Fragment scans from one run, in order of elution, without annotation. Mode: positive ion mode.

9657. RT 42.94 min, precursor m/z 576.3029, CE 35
445.1625:100 417.3076:28 298.0986:27 558.2929:27 277.1442:25 505.3250:20 557.4455:15 392.2097:11 410.1031:9 530.4642:9 374.2033:8 390.2148:7 227.0199:7 427.3818:7

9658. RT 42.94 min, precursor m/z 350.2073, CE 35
271.0929:100 333.1023:78 219.0323:44 184.9890:16 166.1357:5 191.2160:5

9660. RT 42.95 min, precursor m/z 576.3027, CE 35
445.2354:100 558.3099:45 298.1322:41 417.2500:36 277.0753:25 505.3388:20 392.2839:15 444.4674:12 557.3847:10 427.1974:10 390.0930:10 530.4468:10 374.1788:10 227.1183:10

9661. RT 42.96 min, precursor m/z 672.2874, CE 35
555.2380:100 392.0688:20 654.2902:19 653.6050:16 662.9767:9 636.3494:8 527.3505:8 537.0920:6 540.3242:6 541.1973:5 374.1463:5 583.4661:5 525.3652:4 262.9513:4

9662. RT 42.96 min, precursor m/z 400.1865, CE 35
235.0274:100 207.1203:24 382.2000:21 283.2282:17 255.1545:8 269.1641:7 206.1174:6 253.0622:6 364.1929:5

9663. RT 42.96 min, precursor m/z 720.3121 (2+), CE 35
701.3854:100 1079.5712:47 702.3740:34 588.3287:22 710.8656:21 703.3100:19 574.3046:19 699.0395:18 675.5897:18 570.2197:17 1178.9668:17 671.4635:14 515.3086:13 359.2561:13

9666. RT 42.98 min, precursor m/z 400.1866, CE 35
235.0126:100 382.1554:23 207.1467:21 283.1363:14 255.1494:9 166.0632:6 253.1347:6 364.1557:5 269.1535:5

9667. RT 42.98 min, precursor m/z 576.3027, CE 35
445.1790:100 417.2160:36 298.2007:31 558.3387:31 277.1929:22 505.2762:20 530.3403:10 392.2732:10 374.2128:9 390.2201:7 557.4791:7 227.0587:7 427.2960:7 463.3510:6

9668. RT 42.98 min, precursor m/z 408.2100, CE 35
277.0654:100 249.1017:11

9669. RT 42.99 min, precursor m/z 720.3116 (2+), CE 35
701.4107:100 702.4374:69 1079.5463:51 588.2670:43 587.1990:27 1078.7485:25 840.7941:23 602.3394:18 675.3703:15 767.6494:13 515.1514:13 657.6557:13 570.3410:13 671.6511:12

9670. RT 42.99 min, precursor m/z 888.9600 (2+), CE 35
851.4902:100 676.4823:91 1149.5944:40 964.6638:39 926.4849:20 1262.6658:20 870.5290:18 908.5645:17 1035.7008:11 871.4826:10 1375.6241:10 796.3950:10 852.5352:9 725.4442:8

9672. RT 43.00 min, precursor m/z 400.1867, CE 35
235.0283:100 207.1297:21 382.1441:19 283.0805:9 255.1083:6 253.1756:5 166.0918:5 364.1256:4

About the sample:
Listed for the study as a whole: food metagenome, blank sample
Instrument: LTQ-FT (Thermo Fisher Scientific)
Run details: food: Natto; organism: food metagenome
Dataset: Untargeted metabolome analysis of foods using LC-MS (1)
